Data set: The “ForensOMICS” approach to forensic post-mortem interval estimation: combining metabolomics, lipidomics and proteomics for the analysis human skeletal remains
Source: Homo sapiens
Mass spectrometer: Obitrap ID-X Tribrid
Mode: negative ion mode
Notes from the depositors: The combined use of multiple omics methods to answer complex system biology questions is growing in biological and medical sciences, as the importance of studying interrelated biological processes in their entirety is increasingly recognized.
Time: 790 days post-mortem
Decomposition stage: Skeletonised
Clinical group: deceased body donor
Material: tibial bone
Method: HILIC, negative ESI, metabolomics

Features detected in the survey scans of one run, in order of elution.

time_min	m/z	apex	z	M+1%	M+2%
9.04	527.288	3.3e4	-	-	-
9.04	469.127	2.8e4	-	-	-
9.04	687.429	2.7e4	-	-	-
9.04	406.305	2.5e4	-	-	-
9.04	1044.699	2.4e4	-	-	-
9.05	726.623	6.2e4	-	-	-
9.05	883.688	4.5e4	1	87	-
9.05	938.628	2.9e4	-	-	-
9.05	811.494	2.3e4	-	-	-
9.06	845.650	4.9e4	-	-	-
9.06	897.738	2.5e4	-	-	-
9.06	1093.576	2.3e4	-	-	-
9.07	684.612	9.2e4	1	49	-
9.07	746.520	4.5e4	1	44	-
9.07	736.552	3.0e4	-	-	-
9.07	359.261	2.7e4	-	-	-
9.07	513.430	2.3e4	-	-	-
9.08	732.589	5.2e4	-	-	-
9.08	743.612	4.1e4	-	-	-
9.08	747.604	3.4e4	-	-	-
9.08	798.508	2.6e4	-	-	-
9.08	696.611	2.5e4	-	-	-
9.08	697.408	2.5e4	-	-	-
9.08	715.414	2.3e4	-	-	-
9.08	685.341	2.2e4	-	-	-
9.09	742.618	8.9e4	-	-	-
9.09	529.460	6.7e4	1	42	-
9.09	799.605	4.0e4	-	-	-
9.09	489.285	2.8e4	-	-	-
9.09	857.572	2.3e4	-	-	-
9.09	512.176	2.2e4	-	-	-
9.10	452.311	3.4e4	-	-	-
9.11	771.669	6.4e4	1	53	-
9.11	446.262	2.8e4	-	-	-
9.11	377.294	2.5e4	-	-	-
9.11	502.857	2.5e4	-	-	-
9.12	992.722	5.0e4	-	-	-
9.13	785.648	3.9e4	1	57	-
9.14	752.409	4.4e4	-	-	-
9.14	632.348	2.9e4	-	-	-
9.14	655.505	2.3e4	-	-	-
9.15	515.895	3.2e4	-	-	-
9.16	709.538	3.7e4	-	-	-
9.16	698.794	2.7e4	-	-	-
9.17	922.656	1.2e5	1	62	19
9.17	939.674	3.0e4	-	-	-
9.17	713.607	2.4e4	-	-	-
9.17	844.413	2.3e4	-	-	-
9.18	626.571	3.5e4	-	-	-
9.18	765.454	3.3e4	-	-	-
9.18	911.677	3.1e4	-	-	-
9.18	833.451	2.6e4	-	-	-
9.18	509.878	2.3e4	-	-	-
9.18	710.363	2.3e4	-	-	-
9.18	824.616	2.3e4	-	-	-
9.19	1036.747	1.1e5	1	56	23
9.19	696.612	9.0e4	1	55	-
9.19	686.584	6.2e4	1	66	-
9.19	990.645	3.8e4	1	86	-
9.19	910.680	3.2e4	-	-	-
9.19	797.398	2.9e4	-	-	-
9.19	704.809	2.8e4	-	-	-
9.19	651.368	2.5e4	-	-	-
9.19	957.648	2.4e4	-	-	-
9.19	730.328	2.3e4	1	73	-
9.19	439.282	1.1e5	-	-	-
9.19	616.542	2.5e4	-	-	-
9.20	432.863	2.4e4	-	-	-
9.20	561.346	2.3e4	-	-	-
9.20	1104.734	2.3e4	-	-	-
9.21	928.676	4.2e4	-	-	-
9.21	1072.709	3.9e4	1	73	-
9.21	498.914	3.7e4	-	-	-
9.21	879.553	3.1e4	-	-	-
9.21	605.335	2.6e4	-	-	-
9.21	708.525	2.5e4	-	-	-
9.21	855.558	2.4e4	-	-	-
9.22	964.629	5.4e4	1	58	-
9.22	997.679	3.9e4	1	75	-
9.22	670.597	3.7e4	-	-	-
9.22	409.289	3.5e4	-	-	-
9.22	847.679	2.8e4	-	-	-
9.22	895.652	2.7e4	-	-	-
9.22	1032.619	2.7e4	-	-	-
9.23	726.623	1.1e5	1	62	-
9.23	716.594	9.0e4	-	-	-
9.23	886.610	3.2e4	-	-	-
9.23	580.863	2.5e4	-	-	-
9.23	531.882	2.4e4	-	-	-
9.23	794.611	2.3e4	-	-	-
9.23	748.430	2.2e4	-	-	-
9.24	874.610	8.2e4	-	-	-
9.24	638.831	5.0e4	-	-	-
9.24	703.597	4.5e4	-	-	-
9.24	734.583	4.3e4	-	-	-
9.24	698.507	3.2e4	-	-	-
9.24	886.460	2.7e4	-	-	-
9.24	757.545	2.7e4	-	-	-
9.24	726.476	2.3e4	-	-	-
9.24	452.860	2.3e4	-	-	-
9.25	764.454	6.7e4	-	-	-
9.25	656.883	4.8e4	-	-	-
9.25	901.659	4.7e4	-	-	-
9.25	622.576	4.1e4	-	-	-
9.25	772.615	4.0e4	-	-	-
9.25	532.864	3.3e4	-	-	-
9.25	844.798	2.7e4	-	-	-
9.25	469.911	2.3e4	-	-	-
9.25	936.697	2.3e4	-	-	-
9.26	426.846	2.5e4	-	-	-
9.26	979.672	2.5e4	-	-	-
9.26	518.301	2.4e4	-	-	-
9.26	577.865	2.4e4	-	-	-
9.26	725.606	2.3e4	-	-	-
9.27	672.492	5.2e4	-	-	-
9.27	640.623	5.1e4	-	-	-
9.27	771.611	5.1e4	-	-	-
9.27	712.607	3.6e4	-	-	-
9.27	704.547	3.5e4	1	49	-
9.27	494.834	2.9e4	-	-	-
9.27	772.374	2.7e4	-	-	-
9.28	654.601	8.5e4	1	37	-
9.28	814.585	6.8e4	1	43	-
9.28	674.489	5.7e4	-	-	-
9.28	651.548	3.2e4	-	-	-
9.28	774.805	2.9e4	-	-	-
9.28	662.823	2.8e4	-	-	-
9.28	859.579	2.4e4	-	-	-
9.28	702.579	2.4e4	-	-	-
9.28	696.528	2.3e4	-	-	-
9.28	946.650	2.2e4	-	-	-
9.29	677.582	1.0e5	1	45	-
9.29	714.622	7.7e4	1	54	-
9.29	904.570	2.8e4	-	-	-
9.29	768.529	2.5e4	-	-	-
9.30	820.560	3.4e4	-	-	-
9.30	673.495	2.9e4	-	-	-
9.31	704.596	8.5e4	1	31	28
9.31	724.523	7.4e4	1	31	91
9.31	826.582	5.8e4	-	-	-
9.31	748.560	4.3e4	-	-	-
9.31	703.580	3.6e4	-	-	-
9.31	464.877	3.2e4	-	-	-
9.31	708.563	2.9e4	-	-	-
9.32	784.611	5.8e4	1	42	-
9.32	1180.790	3.9e4	1	75	-
9.32	644.596	3.7e4	-	-	-
9.32	592.565	3.6e4	-	-	-
9.33	844.772	4.1e4	-	-	-
9.34	756.580	3.4e4	1	65	-
9.34	512.877	2.5e4	-	-	-
9.35	981.647	1.2e5	1	68	-
9.35	700.505	5.4e4	-	-	-
9.35	1049.633	5.2e4	1	61	-
9.35	618.578	4.7e4	-	-	-
9.35	730.563	3.1e4	-	-	-
9.35	1039.605	2.7e4	-	-	-
9.35	944.622	2.6e4	-	-	-
9.36	703.597	9.2e4	-	-	-
9.36	698.507	4.8e4	1	35	-
9.36	785.648	4.6e4	-	-	-
9.36	835.646	4.5e4	-	-	-
9.36	1043.616	4.3e4	-	-	-
9.36	1111.602	3.4e4	-	-	-
9.36	903.631	3.3e4	-	-	-
9.36	1034.733	2.9e4	-	-	-
9.36	722.543	2.6e4	-	-	-
9.36	957.647	2.3e4	-	-	-
9.37	713.413	6.4e4	-	-	-
9.37	975.629	4.6e4	1	57	-
9.37	890.691	3.8e4	-	-	-
9.37	739.535	3.4e4	-	-	-
9.37	502.857	3.1e4	-	-	-
9.37	782.568	2.8e4	-	-	-
9.37	794.548	2.7e4	-	-	-
9.37	848.635	2.5e4	-	-	-
9.37	1117.622	2.2e4	-	-	-
9.38	792.608	4.0e4	-	-	-
9.38	723.551	2.4e4	-	-	-
9.39	799.641	4.6e4	-	-	-
9.39	717.616	3.6e4	-	-	-
9.39	559.306	2.8e4	-	-	-
9.39	979.758	2.4e4	-	-	-
9.39	703.444	2.3e4	-	-	-
9.39	783.644	1.1e5	1	54	-
9.39	757.617	2.9e4	-	-	-
9.39	881.662	2.5e4	-	-	-
9.40	802.589	1.1e5	-	-	-
9.40	840.563	8.8e4	-	-	-
9.40	874.598	8.3e4	-	-	-
9.40	948.594	6.5e4	1	72	-
9.40	878.553	5.4e4	1	36	-
9.40	798.636	4.7e4	-	-	-
9.40	870.578	4.1e4	-	-	-
9.40	1010.564	3.2e4	-	-	-
9.40	751.500	3.1e4	-	-	-
9.40	1016.581	3.0e4	-	-	-
9.40	446.261	2.9e4	-	-	-
9.40	724.870	2.5e4	-	-	-
9.41	942.577	5.3e4	-	-	-
